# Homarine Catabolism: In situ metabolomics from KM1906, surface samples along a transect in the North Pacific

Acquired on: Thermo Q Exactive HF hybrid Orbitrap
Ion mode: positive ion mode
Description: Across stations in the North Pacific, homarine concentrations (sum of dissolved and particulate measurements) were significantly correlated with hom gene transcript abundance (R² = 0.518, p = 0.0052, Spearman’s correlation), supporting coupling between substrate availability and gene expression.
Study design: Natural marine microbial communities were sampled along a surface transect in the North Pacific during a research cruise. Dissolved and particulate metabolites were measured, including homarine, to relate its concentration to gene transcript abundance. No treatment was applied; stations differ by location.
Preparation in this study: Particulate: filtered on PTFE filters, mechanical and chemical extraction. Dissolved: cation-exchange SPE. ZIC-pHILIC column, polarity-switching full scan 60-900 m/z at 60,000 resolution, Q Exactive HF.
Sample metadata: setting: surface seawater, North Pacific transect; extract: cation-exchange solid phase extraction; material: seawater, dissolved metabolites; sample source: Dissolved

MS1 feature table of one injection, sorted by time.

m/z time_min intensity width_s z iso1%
191.074 10.66 1.8e4 13 - -
192.123 10.67 4.0e4 20 - -
141.066 10.67 2.4e4 26 - -
438.829 10.67 2.3e4 61 - -
95.050 10.69 9.8e4 140 - -
97.017 10.69 7.6e4 104 - -
141.955 10.69 4.2e4 19 - -
245.020 10.69 3.5e4 15 - -
223.038 10.69 3.3e4 18 - -
163.033 10.69 1.9e4 104 - -
250.128 10.71 2.6e4 22 - -
358.877 10.71 2.3e4 40 - -
269.994 10.71 2.1e4 21 - -
195.069 10.71 1.9e4 9 - -
334.090 10.71 1.9e4 18 - -
210.930 10.71 1.9e4 24 - -
102.055 10.72 5.5e4 22 - -
234.134 10.72 2.1e4 38 - -
158.986 10.72 1.8e4 13 - -
304.900 10.72 1.8e4 30 - -
347.145 10.74 3.7e4 11 - -
175.108 10.74 3.6e4 17 - -
89.080 10.74 2.2e4 47 - -
375.116 10.74 2.2e4 29 - -
195.088 10.74 2.1e4 42 - -
92.071 10.74 2.0e4 52 - -
396.395 10.74 1.7e4 15 - -
176.092 10.75 1.2e5 18 - -
267.002 10.75 3.3e4 15 - -
240.065 10.75 2.7e4 15 - -
296.918 10.77 2.1e4 45 - -
197.009 10.77 2.0e4 42 - -
556.843 10.77 1.9e4 19 - -
374.854 10.77 1.7e4 21 - -
210.076 10.77 1.7e4 16 - -
380.858 10.79 2.7e4 28 - -
552.871 10.79 2.1e4 29 - -
227.602 10.79 2.0e4 6 - -
411.056 10.79 1.7e4 53 - -
191.128 10.79 1.7e4 13 - -
319.930 10.80 2.0e4 26 - -
299.943 10.82 3.2e4 40 - -
161.092 10.82 2.6e4 21 - -
222.950 10.82 1.7e4 21 - -
105.043 10.83 7.1e4 145 - -
316.188 10.83 3.3e4 50 - -
152.128 10.83 2.4e4 38 - -
158.081 10.83 1.7e4 16 - -
84.058 10.85 3.0e4 20 - -
202.934 10.85 2.0e4 9 - -
314.886 10.85 1.9e4 51 - -
212.936 10.85 1.9e4 21 - -
198.149 10.85 1.8e4 31 - -
212.986 10.85 1.7e4 18 - -
101.116 10.87 3.0e4 41 - -
136.062 10.87 2.0e4 50 - -
314.147 10.87 1.9e4 38 - -
479.864 10.88 2.1e4 21 - -
188.948 10.88 2.0e4 53 - -
294.155 10.90 3.9e4 18 - -
276.977 10.90 3.3e4 18 - -
282.995 10.90 2.7e4 15 - -
340.348 10.90 1.9e4 45 - -
193.095 10.90 1.9e4 30 - -
335.978 10.91 4.5e4 83 - -
332.985 10.91 3.2e4 18 - -
143.011 10.91 2.1e4 44 - -
256.059 10.91 1.9e4 23 - -
213.160 10.91 1.8e4 20 - -
478.865 10.93 5.4e4 59 - -
186.953 10.93 3.8e4 95 - -
189.087 10.93 2.7e4 16 - -
422.869 10.93 2.5e4 88 - -
91.055 10.95 4.8e4 43 - -
196.062 10.95 3.1e4 18 - -
278.012 10.95 2.8e4 13 - -
178.059 10.95 2.7e4 22 - -
117.139 10.95 1.7e4 9 - -
101.079 10.95 1.7e4 10 - -
83.086 10.96 2.8e4 27 - -
117.055 10.96 2.2e4 15 - -
164.981 10.96 1.9e4 23 - -
216.096 10.98 4.0e4 23 - -
227.600 10.98 2.2e4 17 - -
246.117 10.99 3.7e4 17 - -
194.997 10.99 1.7e4 9 - -
131.082 11.01 2.3e4 21 - -
243.109 11.01 2.3e4 16 - -
269.105 11.01 1.9e4 15 - -
177.030 11.02 6.6e4 17 - -
213.074 11.02 5.7e4 16 - -
84.058 11.02 4.8e4 8 - -
134.019 11.02 4.6e4 17 - -
134.100 11.02 4.5e4 19 - -
94.042 11.02 3.4e4 14 - -
186.185 11.02 1.9e4 50 - -
114.066 11.04 6.7e4 17 - -
343.054 11.04 3.7e4 17 - -
243.002 11.04 3.0e4 17 - -
254.101 11.04 2.9e4 14 - -
